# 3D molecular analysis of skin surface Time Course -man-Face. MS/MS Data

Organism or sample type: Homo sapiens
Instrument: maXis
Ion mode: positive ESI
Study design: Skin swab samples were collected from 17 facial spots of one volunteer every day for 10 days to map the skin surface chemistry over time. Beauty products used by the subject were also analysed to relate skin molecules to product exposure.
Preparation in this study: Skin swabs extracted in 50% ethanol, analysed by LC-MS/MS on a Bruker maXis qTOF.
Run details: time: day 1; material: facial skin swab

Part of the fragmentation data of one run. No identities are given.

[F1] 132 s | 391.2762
ion 129.052: 213 / ion 149.025: 999 / ion 150.027: 219 / ion 160.821: 329 / ion 164.949: 213 / ion 188.076: 226 / ion 197.132: 239 / ion 213.164: 329 /
ion 247.064: 226 / ion 269.147: 239 / ion 276.951: 213 / ion 281.170: 110 / ion 332.934: 271 / ion 335.233: 193 / ion 389.254: 116

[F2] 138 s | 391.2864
ion 121.021: 400 / ion 149.020: 999 / ion 149.922: 252 / ion 161.016: 189 / ion 164.923: 505 / ion 184.877: 473 / ion 211.066: 358 / ion 211.135: 442 /
ion 243.033: 463 / ion 247.086: 137 / ion 250.080: 473 / ion 253.079: 337 / ion 279.152: 368 / ion 279.175: 442 / ion 283.883: 400 / ion 286.893: 305 /
ion 291.938: 337 / ion 297.064: 452 / ion 300.073: 347 / ion 311.165: 368 / ion 317.907: 242 / ion 324.186: 410 / ion 327.146: 358 / ion 334.156: 305 /
ion 338.159: 652 / ion 348.897: 410 / ion 353.245: 526 / ion 389.239: 305

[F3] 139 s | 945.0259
ion 285.062: 113 / ion 306.858: 528 / ion 385.236: 283 / ion 461.868: 999 / ion 511.717: 566 / ion 513.939: 509 / ion 561.487: 622 / ion 568.744: 226 /
ion 594.111: 528 / ion 605.135: 94 / ion 640.868: 716 / ion 653.768: 622 / ion 653.938: 679 / ion 660.807: 283 / ion 711.891: 999 / ion 734.542: 320 /
ion 743.702: 679 / ion 778.067: 942 / ion 865.927: 641 / ion 933.476: 339 / ion 942.405: 415

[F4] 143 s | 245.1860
ion 97.993: 413 / ion 130.083: 521 / ion 132.102: 402 / ion 135.053: 434 / ion 135.078: 456 / ion 135.111: 511 / ion 160.993: 434 / ion 166.980: 554 /
ion 169.033: 500 / ion 170.964: 413 / ion 183.141: 511 / ion 185.115: 652 / ion 186.121: 652 / ion 187.032: 456 / ion 190.126: 413 / ion 191.145: 489 /
ion 195.137: 434 / ion 196.100: 565 / ion 197.130: 391 / ion 198.131: 424 / ion 203.043: 521 / ion 204.969: 500 / ion 205.068: 684 / ion 226.929: 402 /
ion 227.121: 456 / ion 227.198: 456 / ion 243.115: 760 / ion 245.187: 999

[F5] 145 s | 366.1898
ion 120.084: 999 / ion 140.069: 299 / ion 149.019: 308 / ion 150.029: 318 / ion 169.984: 495 / ion 183.950: 280 / ion 196.984: 486 / ion 198.044: 299 /
ion 201.123: 514 / ion 245.031: 373 / ion 307.151: 355 / ion 308.041: 364 / ion 319.669: 233 / ion 321.083: 290 / ion 321.201: 355 / ion 322.179: 261 /
ion 329.294: 383 / ion 349.194: 280 / ion 358.804: 47

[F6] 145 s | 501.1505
ion 156.109: 639 / ion 177.004: 344 / ion 199.034: 819 / ion 253.005: 344 / ion 262.743: 229 / ion 276.051: 671 / ion 341.229: 819 / ion 357.774: 278 /
ion 369.149: 803 / ion 370.876: 557 / ion 371.178: 835 / ion 371.223: 508 / ion 382.082: 704 / ion 386.021: 557 / ion 387.238: 213 / ion 401.151: 934 /
ion 411.223: 639 / ion 411.263: 540 / ion 419.188: 409 / ion 426.164: 754 / ion 440.173: 344 / ion 441.280: 540 / ion 448.028: 999 / ion 455.975: 704 /
ion 480.141: 704 / ion 491.878: 852 / ion 499.206: 393 / ion 499.278: 639

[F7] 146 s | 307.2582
ion 120.086: 999 / ion 144.973: 826 / ion 154.039: 942 / ion 183.885: 615 / ion 203.899: 730 / ion 206.024: 692 / ion 213.120: 999 / ion 220.089: 845 /
ion 222.793: 461 / ion 238.084: 500 / ion 243.082: 942 / ion 243.978: 999 / ion 247.083: 692 / ion 289.277: 480 / ion 292.141: 788

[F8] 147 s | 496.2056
ion 109.075: 370 / ion 141.091: 413 / ion 153.054: 482 / ion 181.049: 388 / ion 185.072: 439 / ion 186.083: 344 / ion 209.085: 474 / ion 223.052: 284 /
ion 227.088: 336 / ion 248.110: 508 / ion 251.959: 276 / ion 263.096: 293 / ion 266.155: 267 / ion 279.135: 327 / ion 281.098: 999 / ion 293.102: 284 /
ion 297.249: 258 / ion 316.000: 405 / ion 317.123: 327 / ion 327.301: 362 / ion 330.202: 422 / ion 373.072: 327 / ion 398.215: 517 / ion 406.146: 362 /
ion 414.037: 310 / ion 417.723: 267 / ion 479.153: 353 / ion 493.717: 388

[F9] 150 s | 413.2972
ion 201.129: 733 / ion 243.141: 733 / ion 257.125: 821 / ion 279.154: 688 / ion 307.060: 644 / ion 349.000: 666 / ion 349.692: 799 / ion 367.895: 888 /
ion 390.684: 244 / ion 405.688: 399 / ion 410.178: 710 / ion 411.235: 999

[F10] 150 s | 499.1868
ion 80.909: 476 / ion 124.030: 412 / ion 177.921: 619 / ion 185.086: 999 / ion 241.146: 856 / ion 283.122: 888 / ion 288.918: 650 / ion 292.161: 476 /
ion 299.139: 888 / ion 317.136: 698 / ion 329.854: 698 / ion 331.095: 396 / ion 349.707: 460 / ion 357.149: 523 / ion 359.673: 856 / ion 362.033: 523 /
ion 367.068: 634 / ion 383.109: 460 / ion 384.255: 428 / ion 385.239: 476 / ion 404.178: 634 / ion 409.183: 444 / ion 410.077: 476 / ion 413.263: 444 /
ion 441.196: 745 / ion 441.296: 634 / ion 458.328: 412 / ion 497.171: 539

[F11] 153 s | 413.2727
ion 210.107: 630 / ion 231.113: 608 / ion 287.125: 913 / ion 314.205: 999 / ion 330.824: 326 / ion 333.072: 652 / ion 350.869: 652 / ion 394.150: 369 /
ion 411.203: 521

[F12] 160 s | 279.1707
ion 120.081: 999 / ion 134.055: 290 / ion 145.107: 173 / ion 149.023: 273 / ion 161.011: 45 / ion 167.075: 156 / ion 168.924: 290 / ion 169.017: 301 /
ion 177.012: 273 / ion 195.913: 179 / ion 219.174: 56 / ion 220.086: 73 / ion 221.094: 257 / ion 221.132: 151 / ion 231.116: 145 / ion 239.046: 128 /
ion 241.904: 273 / ion 263.240: 162 / ion 271.221: 218 / ion 277.113: 179 / ion 279.174: 787
